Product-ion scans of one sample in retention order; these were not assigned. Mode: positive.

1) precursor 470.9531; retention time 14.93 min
172.0687 100
173.1310 23
208.0190 9
270.2278 81
271.2469 17
285.1531 9
285.9737 27
287.1672 10
287.8450 8
288.1172 12
299.2405 11
305.0906 7
317.2215 18
319.2317 15
348.1329 10
376.1733 9
393.2144 8
435.1922 8

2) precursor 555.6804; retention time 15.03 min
281.0530 17
290.1620 17
357.1782 16
361.1136 17
371.1115 21
372.2032 18
385.3269 21
407.8909 21
408.0530 23
423.2078 22
432.1780 15
508.8345 20
510.4487 31
511.2445 100
512.2535 16
537.1147 19
537.3940 35
538.4468 17

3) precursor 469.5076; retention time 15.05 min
172.0529 40
208.0874 4
215.1615 4
259.0733 7
270.1864 4
283.2007 4
285.9730 11
286.9597 6
317.2345 4
328.2197 4
339.1827 5
409.4012 4
421.1924 4
422.1785 4
435.3019 4
451.2161 4
451.4106 4
467.1986 100

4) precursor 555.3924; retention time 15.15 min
222.1217 27
235.0500 24
298.2378 55
371.1977 35
401.2721 21
408.0371 100
437.2093 21
449.2477 40
453.1870 34
467.3379 20
493.2388 21
509.4521 32
511.1979 97
536.2650 51
536.5397 19
537.3054 56
539.1816 24
553.2106 39

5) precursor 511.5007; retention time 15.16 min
254.2316 33
256.2276 22
282.8846 23
283.1121 51
283.2978 42
284.2439 22
327.1509 82
381.3731 34
443.3083 23
445.3442 61
464.9919 35
466.3831 26
467.1537 100
468.1684 31
493.2545 48
494.1422 25
495.5010 26
507.3204 47

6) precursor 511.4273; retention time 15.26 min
256.1860 41
283.0948 68
283.3140 24
300.9846 23
327.1401 75
342.1512 26
361.1597 33
423.1474 48
426.2018 26
465.2466 95
467.1613 79
468.2561 48
469.2065 26
482.5387 22
492.2951 35
493.2830 67
494.3546 45
495.3274 100

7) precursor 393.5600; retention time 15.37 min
145.1225 4
155.0531 4
169.0782 5
171.0761 19
173.0797 100
174.1295 9
195.1347 4
197.0973 4
199.0702 5
209.0638 4
213.1249 22
225.1217 4
227.0896 5
249.1239 6
253.1381 4
267.1259 12
291.1906 6
375.2502 4

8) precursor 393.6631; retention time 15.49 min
173.1322 5
199.1433 8
211.1367 10
213.1298 4
225.1344 4
241.1492 4
249.1690 4
251.1658 9
253.1100 4
265.2324 4
267.1801 21
268.1589 100
269.1646 38
270.1730 4
309.1635 8
335.2315 13
336.2217 3
375.2898 4

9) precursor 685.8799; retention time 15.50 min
345.0991 34
399.2718 45
494.3344 48
509.1782 47
515.1970 45
515.4227 30
523.1370 80
543.3044 77
599.3219 100
600.1641 100
613.4592 54
643.2419 52
666.4911 41
667.5120 47
678.9907 80
680.5532 49
683.3812 98
684.3792 62

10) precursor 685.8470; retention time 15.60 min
358.9281 18
387.0531 13
405.0219 35
428.2767 60
429.0532 10
443.2447 14
515.9905 20
554.4594 16
598.6469 17
599.2063 100
600.2690 62
610.3968 28
630.2411 19
640.5145 77
643.2755 25
643.6524 17
653.4599 20
669.2846 51

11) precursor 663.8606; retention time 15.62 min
495.2386 23
496.2311 14
497.2915 5
551.2831 78
552.2396 29
553.2762 4
607.3319 100
608.3341 27
609.3651 3

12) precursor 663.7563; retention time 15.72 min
495.2604 24
496.2357 21
549.2849 3
551.2781 86
552.2764 35
553.2443 6
607.3184 100
608.2760 23
609.3073 3

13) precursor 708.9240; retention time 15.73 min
607.3243 31
608.3333 19
609.3412 4
663.4067 100
664.3907 29
665.4225 5

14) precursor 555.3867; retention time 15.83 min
221.9648 43
281.2827 37
286.3348 31
301.2094 33
303.1309 44
327.1364 44
351.9019 74
408.0336 100
423.1543 33
428.1417 63
465.3519 45
493.1983 43
509.4214 56
511.1841 100
511.3267 39
536.5757 43
537.1833 63
553.2823 84

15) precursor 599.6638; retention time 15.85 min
247.2951 18
317.1851 41
349.1261 81
391.1092 12
405.3008 10
433.2207 15
449.1118 26
459.3324 19
473.4618 11
511.2577 17
527.5167 11
537.3094 12
545.4303 12
555.2632 100
556.2709 11
556.5881 18
568.8656 10
580.3263 10

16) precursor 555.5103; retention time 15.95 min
259.1035 15
270.1057 19
283.2982 32
311.2719 17
313.1744 27
347.0766 28
354.3041 21
371.2730 14
408.0385 42
408.9892 21
449.1456 19
467.1490 18
494.3872 24
509.2227 24
511.2491 100
536.3651 31
537.4114 19
539.3320 37

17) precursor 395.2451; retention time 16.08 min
199.1510 14
227.1136 9
229.1606 9
243.1079 8
251.1701 17
267.1097 8
268.1222 20
269.1671 100
270.1896 14
271.1631 17
293.1864 17
299.2063 10
307.2031 9
311.1870 43
335.2136 10
337.2711 18
377.2908 51
378.2646 14

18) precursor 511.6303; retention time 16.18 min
207.0844 10
271.0858 12
283.1594 100
284.3073 11
303.0114 24
327.1552 71
407.1304 17
411.3158 15
423.1694 18
449.0264 15
457.2431 23
465.1845 12
467.1974 62
492.0862 19
492.6661 13
493.2096 19
494.1689 26
495.3380 56

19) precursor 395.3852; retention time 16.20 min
173.1108 16
199.0883 13
209.0573 11
211.1207 13
251.1437 29
268.1553 74
269.1671 91
270.1012 12
271.1529 11
293.1620 20
307.1920 21
311.2165 49
325.1838 16
349.2344 13
375.2643 17
376.2252 15
377.2801 100
378.2193 13

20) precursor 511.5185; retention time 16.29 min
177.0732 23
256.1996 20
283.1468 45
326.8561 19
327.1104 62
353.2320 20
405.2081 21
465.3195 27
467.2084 100
468.2264 43
469.2712 20
476.0850 32
477.3683 18
492.3540 18
493.2091 46
495.3152 88
496.3085 25
507.3452 27

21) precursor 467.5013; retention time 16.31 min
239.0517 71
259.0579 29
265.1909 36
283.1586 100
337.0978 22
339.2964 19
354.9745 41
384.7092 21
406.3195 19
411.1360 21
421.2613 43
423.2054 55
445.2634 21
445.6624 20
449.2195 27
450.9359 46
451.2737 37
463.2299 33

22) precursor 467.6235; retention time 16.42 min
177.1214 47
198.9420 26
239.0538 91
259.0452 32
283.1012 100
293.0343 21
300.2653 24
337.1906 60
355.0565 71
407.3469 24
410.3419 24
420.9279 24
421.2941 47
423.1714 82
449.1639 47
451.3613 99
452.2240 36
463.1914 30

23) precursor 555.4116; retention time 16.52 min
221.0410 24
258.9864 25
268.1187 23
327.1430 39
337.1721 20
347.1000 25
379.0748 33
408.0923 100
408.9838 41
466.1922 23
467.0361 24
511.2074 83
512.2491 21
514.4663 30
537.1847 53
539.4152 20
544.7720 21
553.1827 22

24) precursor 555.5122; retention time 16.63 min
276.2808 81
277.0864 30
277.2662 25
347.2623 25
371.1846 37
372.2909 28
408.0137 100
409.0089 31
423.0738 30
449.2380 25
467.2022 42
511.2342 89
512.1702 31
514.3975 24
517.1912 25
536.5187 27
538.4039 61
539.3477 27

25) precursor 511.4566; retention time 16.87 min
282.8138 27
283.1066 64
303.0176 69
311.3223 23
317.2085 23
327.1115 100
361.0999 26
423.2813 26
449.2816 35
450.2958 24
464.9417 25
465.2300 28
467.1870 52
468.1268 25
492.2588 41
493.2357 51
494.3464 31
495.2717 95

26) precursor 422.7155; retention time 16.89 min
134.0937 11
148.1149 10
195.0836 4
296.2581 4
322.2527 8
323.2500 4
336.2286 100
337.1849 29
337.3350 5
350.2851 9
351.3062 9
377.2753 6

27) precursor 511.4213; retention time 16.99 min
254.3018 28
256.2168 20
259.0220 23
283.1042 74
284.2253 17
303.1688 19
326.6797 18
327.0852 38
405.1510 20
423.2241 23
449.2863 20
465.2425 43
467.1644 100
492.5921 68
493.3636 48
493.5710 24
494.3843 22
495.3784 64

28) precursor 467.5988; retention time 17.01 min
161.0231 25
199.0166 29
239.1133 75
259.1092 33
283.0883 78
312.3297 24
337.1666 56
339.1488 45
354.9641 26
370.2477 31
421.2011 73
422.1466 41
423.1774 100
425.2872 25
445.2879 33
449.1345 44
450.9784 33
451.2013 79

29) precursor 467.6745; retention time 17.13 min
167.9797 27
195.1150 24
239.0554 100
259.0579 38
283.1490 81
299.1416 32
327.0297 23
335.0781 24
337.0872 47
355.0729 41
405.2143 27
421.2374 74
423.1943 96
448.9417 24
449.2820 31
451.0434 40
451.2921 37
451.6920 32

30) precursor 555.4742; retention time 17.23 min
221.9907 27
287.1069 18
327.0368 29
371.1320 17
408.0412 91
408.9910 19
449.1079 39
467.1636 42
468.3670 18
488.1156 21
493.2886 36
494.1256 25
511.1996 100
512.3002 33
513.2422 17
537.1928 62
538.3358 29
539.3049 39

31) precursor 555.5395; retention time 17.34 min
238.9426 9
264.2405 9
280.1787 10
302.2441 10
327.0180 11
371.1424 21
372.9910 8
386.0531 10
408.0488 27
423.2308 10
467.0759 14
490.4911 8
493.2410 8
511.2371 53
537.2355 14
538.5125 100
539.3672 21
539.5641 25

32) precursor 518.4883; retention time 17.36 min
250.1171 4
279.0608 17
280.1138 26
292.0223 7
293.0609 22
294.0821 6
306.0521 17
307.1237 11
318.0884 14
319.0938 4
322.0701 100
323.0579 19
330.1375 4
334.0788 10
335.0822 4
490.2644 4
500.2694 34
501.3450 14

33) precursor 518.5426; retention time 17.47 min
279.0492 12
280.0726 24
293.0300 26
294.0300 7
306.1464 6
307.0594 7
308.0409 4
318.0237 13
320.0481 8
322.0615 100
323.0571 14
330.0352 6
334.0597 8
346.0939 5
349.1112 5
490.2338 6
500.3177 38
501.2168 13

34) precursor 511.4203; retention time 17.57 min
177.0531 19
220.9886 22
256.2696 27
283.1537 55
284.2090 23
327.2298 76
361.1201 19
377.2137 34
381.2316 22
392.1469 16
393.1782 25
423.3561 19
439.0844 18
449.2810 30
465.1722 54
467.2263 100
492.6641 16
495.3325 66

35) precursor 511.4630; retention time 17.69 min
199.0225 32
256.1425 55
274.0850 30
280.1175 25
283.1388 93
317.0857 34
327.0615 59
328.1734 28
359.2031 30
399.2408 41
418.2408 24
423.1814 26
449.1225 33
467.1453 100
467.2894 27
488.7773 28
495.2702 85
509.3181 26

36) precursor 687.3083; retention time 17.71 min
268.8967 8
354.9761 22
356.0310 14
356.9402 9
358.9388 9
361.0024 9
428.9965 39
430.0160 100
431.0152 62
431.9882 11
511.2195 11
600.1847 24
601.1940 9
640.2956 12
643.3286 36
668.4528 8
683.4117 12
684.4270 8

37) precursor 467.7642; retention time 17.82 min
201.0674 40
215.1608 60
216.2092 73
258.0779 42
320.0621 47
329.1945 38
337.2343 76
339.1635 70
385.2502 41
399.2209 77
414.6616 42
425.1783 81
444.7442 51
445.2312 42
445.6720 45
446.1145 100
451.2785 80
465.5137 47

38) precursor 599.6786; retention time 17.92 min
217.0537 8
265.2769 15
275.2098 8
287.1158 8
339.2196 11
449.2047 9
467.2626 9
493.2696 12
541.2854 12
544.5133 11
555.1573 28
562.5186 44
563.5588 10
568.3184 10
580.5295 100
581.5323 37
582.4974 27
584.9268 20

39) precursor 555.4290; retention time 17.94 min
250.2094 15
340.0529 21
407.9850 17
467.1419 24
485.7754 18
493.1191 18
511.1824 100
512.3832 17
523.1050 16
532.7960 23
533.2770 17
536.5778 58
537.1389 26
537.4216 25
538.2609 28
544.8356 24
547.1709 51
551.5857 16

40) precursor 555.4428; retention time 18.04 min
405.1232 34
411.4282 47
415.1783 34
450.1664 41
467.2283 50
492.7405 36
493.1430 46
499.2739 36
508.6964 33
511.2114 100
513.1511 48
528.3682 41
534.9461 37
536.1874 44
536.5150 59
537.3259 54
539.3282 50
551.0316 33

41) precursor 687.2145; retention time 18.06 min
355.0858 19
356.0181 15
357.0293 11
429.0292 64
430.0443 100
431.0452 60
431.8746 14
432.9869 10
599.2355 10
625.3599 10
640.2897 10
642.3560 13
643.3402 21
666.9645 11
667.6547 15
668.5880 31
669.2645 13
669.6339 17

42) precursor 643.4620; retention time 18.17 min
352.9968 8
376.7651 8
377.2883 100
378.2815 42
516.2717 8
518.6122 8
541.0251 7
558.7092 8
597.6643 8
603.0315 10
619.9846 7
623.8617 7
624.9976 10
625.3441 8
625.6208 9
626.2425 7
626.5204 9
634.7773 9

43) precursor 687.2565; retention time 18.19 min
360.9840 22
429.0021 100
430.0109 76
431.0592 70
587.4302 26
589.3848 24
614.9792 15
640.3441 21
642.3539 21
667.6660 18
667.8671 15
668.3387 35
668.6273 84
669.2010 23
669.6053 61
670.7131 16
677.9454 21
685.3699 16

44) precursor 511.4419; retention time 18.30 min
257.2542 19
302.0906 24
303.1611 20
351.0684 22
363.1156 16
405.1963 28
420.2695 28
422.3304 29
423.1746 16
429.1710 17
467.2613 100
469.1834 30
488.9122 29
492.9362 18
494.7409 17
495.0511 17
496.8222 17
503.4247 22

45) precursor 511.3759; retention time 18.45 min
302.1294 66
327.2237 45
422.4035 49
423.1821 30
451.0860 59
467.1793 100
468.1630 32
469.9891 28
480.7721 33
482.8380 42
488.0013 51
490.7295 30
491.0171 41
491.5717 35
492.5208 30
493.1179 79
495.1008 31
506.1112 32

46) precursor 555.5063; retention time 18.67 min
361.7737 19
362.9132 17
449.2712 21
455.0446 22
455.2660 32
494.9615 24
495.3375 17
496.0791 18
508.0972 18
508.7303 33
511.2420 100
532.7712 19
533.0425 18
533.3534 19
534.9843 20
535.5186 23
535.7998 37
536.2661 25

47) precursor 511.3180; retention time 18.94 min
303.1157 40
413.2248 36
420.0735 31
449.2249 36
452.1585 100
463.8657 53
465.1894 54
467.3075 85
473.5471 55
474.6848 38
489.5886 38
491.8516 48
492.7331 48
494.9460 26
495.2832 32
495.8248 31
499.3577 30
509.4813 35

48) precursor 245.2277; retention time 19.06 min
120.1063 100
144.0841 8
151.1086 10
172.9337 13
174.1470 8
175.1156 10
185.1976 19
186.0401 20
187.1965 10
189.0398 10
198.9864 9
199.9910 9
201.0284 14
202.9939 13
209.0532 11
215.0181 13
217.0868 73
227.2200 17

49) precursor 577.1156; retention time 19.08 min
215.0379 28
239.0901 36
265.1348 34
313.3018 50
339.0773 36
357.1177 31
359.8344 39
435.2409 34
449.2721 29
471.2722 51
531.1570 40
533.1666 100
550.6184 36
556.2719 37
558.2097 27
559.4545 28
560.4705 58
574.4279 36

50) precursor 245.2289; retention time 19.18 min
120.0909 100
123.0784 6
125.1079 13
131.0311 7
135.0219 4
147.1077 17
172.9401 13
173.1466 8
175.9627 5
180.9589 4
183.2089 5
187.1156 7
203.9266 6
215.1067 6
217.0737 47
224.9658 9
225.1188 6
226.0144 8

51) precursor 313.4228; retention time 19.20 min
103.0565 22
109.1287 87
123.0861 87
125.0615 69
165.1157 23
177.0991 59
194.0216 23
201.2317 32
220.0843 26
231.0218 23
238.1155 42
239.0858 64
257.1757 100
269.8226 38
285.7957 35
295.2700 29
296.1979 39
309.6952 53

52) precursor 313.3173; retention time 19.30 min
111.1425 61
123.1145 53
135.0840 44
150.9399 52
183.1428 50
187.1157 49
195.0908 44
219.0841 55
237.1397 53
238.1730 53
238.8375 75
251.1357 81
256.9593 44
257.1989 100
271.2029 49
295.0291 63
297.6786 43
308.0851 48

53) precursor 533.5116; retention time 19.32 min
176.9945 53
195.0415 54
214.8971 75
221.1782 64
239.2544 99
247.2093 66
251.0274 100
259.9906 61
283.1551 53
295.1585 54
322.1100 51
415.2110 52
427.2289 83
445.2441 83
487.5329 52
496.5845 64
507.3034 59
513.7465 56

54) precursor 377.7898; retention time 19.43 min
145.1071 34
155.1707 32
157.0582 88
171.0511 37
187.0844 32
189.1306 29
197.1268 50
232.9595 43
251.2411 33
253.2018 100
255.1780 42
267.0844 54
279.2004 61
293.2361 39
358.0818 49
360.2582 31
363.6945 45
376.1176 81

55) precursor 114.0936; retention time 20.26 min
101.9905 100

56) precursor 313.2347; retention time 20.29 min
151.1540 36
219.1992 31
236.9594 40
237.1530 42
239.1788 57
272.8726 35
290.8254 53
291.6823 47
292.3366 48
293.1433 100
309.7883 75
310.7015 47

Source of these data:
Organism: Fungi
Acquired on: amaZon X
Preparation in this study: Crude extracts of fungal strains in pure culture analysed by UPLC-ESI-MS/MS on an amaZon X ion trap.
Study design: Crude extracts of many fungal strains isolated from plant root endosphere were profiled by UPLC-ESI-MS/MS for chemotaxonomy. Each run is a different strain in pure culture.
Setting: root endosphere isolate
Material: crude extract of pure fungal culture
Method: UPLC-ESI-MS/MS, amaZon X
Title: Metabolomics-based chemotaxonomy of root endophytic fungi - UPLC-ESI-MS/MS dataset
